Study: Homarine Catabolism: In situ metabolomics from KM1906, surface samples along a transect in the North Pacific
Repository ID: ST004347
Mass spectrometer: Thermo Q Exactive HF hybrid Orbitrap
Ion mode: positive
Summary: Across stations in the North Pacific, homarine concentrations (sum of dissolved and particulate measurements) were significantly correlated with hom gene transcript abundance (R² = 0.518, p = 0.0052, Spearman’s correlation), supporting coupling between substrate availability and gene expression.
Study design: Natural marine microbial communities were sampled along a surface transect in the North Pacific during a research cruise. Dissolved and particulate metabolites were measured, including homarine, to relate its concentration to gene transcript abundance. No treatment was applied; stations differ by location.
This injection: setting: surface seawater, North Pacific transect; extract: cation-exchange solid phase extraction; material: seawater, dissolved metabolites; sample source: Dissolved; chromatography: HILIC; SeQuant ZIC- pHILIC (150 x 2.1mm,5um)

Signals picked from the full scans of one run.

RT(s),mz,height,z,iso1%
503,120.056,3.2e4,-,-
503,85.051,3.1e4,-,-
503,148.097,1.9e4,-,-
503,136.076,1.7e4,-,-
503,71.069,1.5e4,-,-
504,191.111,5.1e4,-,-
504,122.060,1.8e4,-,-
504,318.939,1.7e4,-,-
504,153.077,1.5e4,-,-
505,167.922,4.0e4,-,-
505,124.100,3.8e4,-,-
505,147.973,3.5e4,-,-
505,132.066,2.3e4,-,-
505,98.091,2.2e4,-,-
505,225.135,1.9e4,-,-
505,155.118,1.8e4,-,-
505,188.032,1.7e4,-,-
505,113.046,1.7e4,-,-
505,157.170,1.7e4,-,-
505,162.113,6.4e4,-,-
505,165.924,4.0e4,-,-
505,116.127,2.3e4,-,-
505,261.144,2.1e4,-,-
505,142.869,2.0e4,-,-
505,98.061,1.6e4,-,-
507,337.983,5.5e4,-,-
507,73.077,5.2e4,-,-
507,149.971,4.0e4,-,-
507,125.082,2.0e4,-,-
507,422.845,1.9e4,-,-
507,106.075,1.8e4,-,-
507,189.123,1.8e4,-,-
507,322.843,1.7e4,-,-
507,172.133,1.7e4,-,-
507,174.994,1.5e4,-,-
507,200.112,4.9e4,-,-
507,152.057,3.2e4,-,-
507,140.871,2.1e4,-,-
507,145.986,1.9e4,-,-
508,439.891,2.0e4,-,-
508,128.107,1.7e4,-,-
508,110.060,1.6e4,-,-
508,239.128,1.6e4,-,-
509,156.058,4.7e4,-,-
509,112.040,1.7e4,-,-
509,156.051,1.7e4,-,-
509,73.040,1.7e4,-,-
509,158.097,1.5e4,-,-
509,150.092,1.4e4,-,-
510,123.056,3.0e4,-,-
510,144.063,2.3e4,-,-
510,164.046,1.9e4,-,-
510,170.154,1.7e4,-,-
510,425.267,1.6e4,-,-
511,149.035,2.9e4,-,-
511,130.123,1.8e4,-,-
511,107.086,1.7e4,-,-
511,230.175,1.5e4,-,-
512,142.080,3.0e4,-,-
512,114.055,2.7e4,-,-
512,154.057,1.9e4,-,-
512,343.154,1.9e4,-,-
513,167.045,4.9e4,-,-
514,236.149,7.5e4,-,-
514,185.068,3.5e4,-,-
514,142.080,3.1e4,-,-
514,157.097,2.3e4,-,-
515,196.081,2.0e4,-,-
515,226.071,1.8e4,-,-
515,340.348,1.7e4,-,-
515,225.087,1.5e4,-,-
515,113.060,1.4e4,-,-
515,313.176,1.4e4,-,-
516,60.058,3.8e4,-,-
516,105.034,1.8e4,-,-
516,213.094,1.7e4,-,-
516,126.075,1.7e4,-,-
516,68.050,1.6e4,-,-
517,105.068,1.8e4,-,-
517,130.134,1.8e4,-,-
517,420.847,1.7e4,-,-
517,141.983,1.6e4,-,-
517,134.071,1.6e4,-,-
518,129.102,2.2e4,-,-
520,180.102,2.7e4,-,-
520,165.058,1.9e4,-,-
520,217.118,1.8e4,-,-
520,227.272,1.6e4,-,-
520,126.092,1.5e4,-,-
521,160.097,5.5e4,-,-
521,136.039,2.2e4,-,-
521,142.080,1.9e4,-,-
521,314.147,1.7e4,-,-
522,142.996,1.7e4,-,-
522,188.032,1.8e4,-,-
522,324.217,1.4e4,-,-
523,343.154,1.5e4,-,-
524,230.065,1.9e4,-,-
524,130.123,1.6e4,-,-
524,222.113,1.5e4,-,-
525,80.132,4.1e4,-,-
526,88.051,3.4e4,-,-
526,157.170,1.7e4,-,-
526,125.130,1.5e4,-,-
527,182.048,1.7e4,-,-
527,143.082,1.6e4,-,-
528,78.956,2.5e4,-,-
528,284.295,1.6e4,-,-
529,215.079,4.2e4,-,-
529,322.910,2.5e4,-,-
529,279.903,2.4e4,-,-
529,164.092,1.9e4,-,-
529,102.055,1.7e4,-,-
529,102.067,1.7e4,-,-
529,209.013,1.4e4,-,-
530,240.919,3.5e4,-,-
530,121.069,2.9e4,-,-
530,430.025,2.2e4,-,-
530,261.144,1.7e4,-,-
530,157.029,1.6e4,-,-
531,218.937,7.4e4,-,-
532,166.975,2.3e4,-,-
532,255.021,1.9e4,-,-
532,154.059,1.7e4,-,-
533,181.122,1.9e4,-,-
533,395.920,1.9e4,-,-
533,231.040,1.9e4,-,-
533,422.870,1.5e4,-,-
534,224.128,5.3e4,-,-
534,68.050,1.5e4,-,-
535,227.075,3.1e4,-,-
535,680.481,1.8e4,-,-
535,168.946,5.1e4,-,-
535,213.060,3.7e4,-,-
535,178.108,3.5e4,-,-
535,87.064,1.4e4,-,-
536,234.918,4.2e4,-,-
536,212.033,4.0e4,-,-
536,107.967,3.5e4,-,-
536,256.059,3.1e4,-,-
536,180.102,1.5e4,-,-
536,168.158,1.5e4,-,-
537,275.928,1.6e4,-,-
537,357.880,1.6e4,-,-
538,188.027,2.6e4,-,-
538,416.847,2.1e4,-,-
538,161.983,2.0e4,-,-
538,294.973,1.8e4,-,-
540,155.082,8.1e4,-,-
540,96.958,2.0e4,-,-
540,235.042,1.8e4,-,-
540,438.830,1.5e4,-,-
540,140.021,1.5e4,-,-
541,300.885,4.5e4,-,-
541,378.863,2.7e4,-,-
541,127.050,2.5e4,-,-
541,89.060,1.6e4,-,-
541,125.038,1.5e4,-,-
541,166.065,1.5e4,-,-
542,203.956,2.3e4,-,-
542,395.053,2.1e4,-,-
542,224.992,1.9e4,-,-
542,194.103,1.6e4,-,-
542,252.025,1.6e4,-,-
542,141.955,1.6e4,-,-
542,122.007,1.6e4,-,-
543,356.881,5.9e4,-,-
543,195.000,3.9e4,-,-
543,338.870,3.0e4,-,-
544,113.035,8.2e4,-,-
544,100.040,5.1e4,-,-
544,118.050,2.6e4,-,-
544,217.045,1.9e4,-,-
544,274.910,1.5e4,-,-
545,137.984,3.5e4,-,-
545,205.947,2.4e4,-,-
545,397.916,1.8e4,-,-
545,212.165,1.5e4,-,-
545,85.052,1.5e4,-,-
546,195.121,4.3e4,-,-
546,202.922,2.6e4,-,-
546,101.080,1.6e4,-,-
547,152.071,7.3e4,-,-
547,164.075,3.1e4,-,-
547,75.094,2.5e4,-,-
547,162.929,2.4e4,-,-
547,113.060,1.9e4,-,-
547,280.900,1.8e4,-,-
547,105.068,1.6e4,-,-
547,556.843,1.5e4,-,-
547,266.101,1.5e4,-,-
548,68.050,1.6e4,-,-
548,708.513,1.5e4,-,-
549,124.118,7.2e4,-,-
549,235.081,5.7e4,-,-
549,168.066,2.2e4,-,-
549,225.166,1.7e4,-,-
549,185.165,1.5e4,-,-
549,324.217,1.5e4,-,-
549,145.097,1.4e4,-,-
550,76.104,2.0e4,-,-
550,90.056,1.6e4,-,-
550,121.102,6.8e4,-,-
550,116.071,6.6e4,-,-
550,230.175,1.5e4,-,-
550,313.176,1.5e4,-,-
552,77.110,8.8e4,-,-
552,135.081,1.7e4,-,-
552,373.095,1.9e4,-,-
552,476.858,1.5e4,-,-
553,199.097,1.8e4,-,-
553,106.075,1.8e4,-,-
553,116.053,1.7e4,-,-
553,336.862,1.6e4,-,-
553,157.029,1.6e4,-,-
555,205.993,2.4e4,-,-
555,262.165,2.0e4,-,-
555,128.071,1.6e4,-,-
556,96.056,3.9e4,-,-
556,107.061,2.6e4,-,-
556,115.087,1.9e4,-,-
556,188.948,1.6e4,-,-
557,294.033,4.6e4,-,-
557,147.077,2.5e4,-,-
557,137.057,2.2e4,-,-
557,159.022,2.1e4,-,-
557,244.061,2.1e4,-,-
557,233.872,2.0e4,-,-
557,227.269,2.0e4,-,-
557,151.097,1.8e4,-,-
557,227.201,1.7e4,-,-
558,184.061,3.2e4,-,-
558,204.098,3.2e4,-,-
558,231.875,2.2e4,-,-
558,288.156,2.1e4,-,-
558,158.081,1.7e4,-,-
558,200.008,1.6e4,-,-
558,153.077,1.5e4,-,-
559,95.050,8.2e4,-,-
559,104.024,2.2e4,-,-
559,520.356,2.2e4,-,-
559,163.039,2.0e4,-,-
559,153.091,1.9e4,-,-
559,98.061,1.6e4,-,-
560,143.082,2.6e4,-,-
560,147.080,1.7e4,-,-
560,227.272,1.6e4,-,-
560,179.064,1.5e4,-,-
561,140.904,4.8e4,-,-
561,351.991,3.9e4,-,-
561,112.040,2.5e4,-,-
561,219.941,2.0e4,-,-
561,289.176,1.9e4,-,-
561,221.938,1.8e4,-,-
561,124.100,1.7e4,-,-
562,148.035,5.2e4,-,-
562,198.011,4.3e4,-,-
562,156.984,3.6e4,-,-
562,121.975,3.5e4,-,-
562,407.953,2.4e4,-,-
562,225.135,1.9e4,-,-
562,123.972,1.8e4,-,-
563,241.004,1.7e4,-,-
563,263.952,1.6e4,-,-
564,194.045,2.3e4,-,-
564,217.118,1.8e4,-,-
564,416.216,1.7e4,-,-
564,128.082,1.5e4,-,-
565,96.922,3.7e4,-,-
565,226.108,3.5e4,-,-
565,98.919,2.0e4,-,-
565,158.981,1.6e4,-,-
565,71.050,1.5e4,-,-
566,193.134,2.1e4,-,-
566,340.349,1.5e4,-,-
567,409.950,2.7e4,-,-
567,458.847,2.3e4,-,-
567,216.940,2.0e4,-,-
567,213.094,1.8e4,-,-
567,73.040,1.8e4,-,-
567,314.780,1.7e4,-,-
567,173.916,1.7e4,-,-
567,251.985,1.6e4,-,-
567,117.139,1.4e4,-,-
568,349.995,5.0e4,-,-
568,113.071,2.7e4,-,-
568,174.994,1.9e4,-,-
568,162.076,1.5e4,-,-
568,516.805,1.5e4,-,-
568,97.065,1.5e4,-,-
569,138.907,6.9e4,-,-
569,198.862,4.9e4,-,-
569,196.865,4.5e4,-,-
569,256.821,3.3e4,-,-
569,230.065,1.8e4,-,-
570,150.126,3.5e4,-,-
570,77.039,2.4e4,-,-
570,254.824,2.4e4,-,-
570,214.943,2.2e4,-,-
570,200.859,1.9e4,-,-
570,152.127,1.7e4,-,-
570,188.128,1.7e4,-,-
570,316.188,1.6e4,-,-
570,154.086,1.4e4,-,-
570,182.033,1.7e4,-,-
570,211.170,1.6e4,-,-
570,286.117,1.6e4,-,-
572,109.076,2.0e4,-,-
572,124.040,1.8e4,-,-
572,174.113,1.6e4,-,-
572,133.061,1.5e4,-,-
572,183.102,1.5e4,-,-
573,258.818,2.1e4,-,-
573,247.129,1.8e4,-,-
573,96.033,1.7e4,-,-
573,166.086,1.6e4,-,-
573,140.021,1.5e4,-,-
574,151.097,1.7e4,-,-
575,354.051,5.5e4,-,-
575,476.857,2.7e4,-,-
575,211.072,1.8e4,-,-
575,211.097,1.5e4,-,-
576,104.107,5.0e4,-,-
576,244.118,4.7e4,-,-
576,336.862,2.5e4,-,-
576,311.905,2.0e4,-,-
576,285.201,1.9e4,-,-
576,680.481,1.8e4,-,-
576,278.893,1.7e4,-,-
576,343.154,1.7e4,-,-
577,89.035,6.8e4,-,-
577,153.077,1.7e4,-,-
577,145.170,1.6e4,-,-
578,414.839,1.8e4,-,-
578,475.894,1.7e4,-,-
579,276.895,4.0e4,-,-
579,342.107,1.6e4,-,-
580,134.081,4.6e4,-,-
580,182.048,1.9e4,-,-
580,120.941,1.7e4,-,-
580,154.086,1.7e4,-,-
580,243.134,1.4e4,-,-
582,148.097,1.6e4,-,-
583,88.022,1.6e4,-,-
583,129.102,1.6e4,-,-
584,358.877,1.6e4,-,-
585,250.051,5.2e4,-,-
585,187.144,5.1e4,-,-
585,212.033,4.3e4,-,-
585,360.181,2.2e4,-,-
585,124.041,1.9e4,-,-
585,261.144,1.7e4,-,-
585,212.165,1.7e4,-,-
585,318.028,1.5e4,-,-
585,107.967,3.5e4,-,-
585,290.035,1.8e4,-,-
585,216.067,1.6e4,-,-
586,145.057,2.1e4,-,-
586,227.269,2.0e4,-,-
586,274.894,1.9e4,-,-
586,128.057,1.8e4,-,-
586,92.071,1.7e4,-,-
586,98.035,1.5e4,-,-
587,456.883,1.8e4,-,-
587,222.950,1.7e4,-,-
587,251.223,1.5e4,-,-
588,126.053,4.1e4,-,-
588,167.045,2.4e4,-,-
588,170.154,1.4e4,-,-
589,158.081,1.8e4,-,-
590,156.991,8.3e4,-,-
590,353.937,3.8e4,-,-
590,167.039,2.8e4,-,-
590,188.027,2.6e4,-,-
590,556.843,1.8e4,-,-
590,141.983,1.5e4,-,-
591,184.035,5.2e4,-,-
591,256.059,2.8e4,-,-
591,369.135,1.5e4,-,-
592,162.053,3.5e4,-,-
592,290.035,1.5e4,-,-
592,130.134,1.5e4,-,-
593,152.046,3.3e4,-,-
593,186.944,1.7e4,-,-
593,358.877,1.6e4,-,-
594,213.036,3.5e4,-,-
594,160.133,2.9e4,-,-
594,106.075,1.9e4,-,-
594,479.865,1.8e4,-,-
594,198.113,1.7e4,-,-
594,422.870,1.7e4,-,-
594,171.068,1.6e4,-,-
595,146.118,4.2e4,-,-
595,396.395,2.4e4,-,-
595,536.166,2.4e4,-,-
595,166.975,2.3e4,-,-
595,206.017,2.1e4,-,-
595,298.909,1.9e4,-,-
595,304.176,1.5e4,-,-
596,163.993,1.8e4,-,-
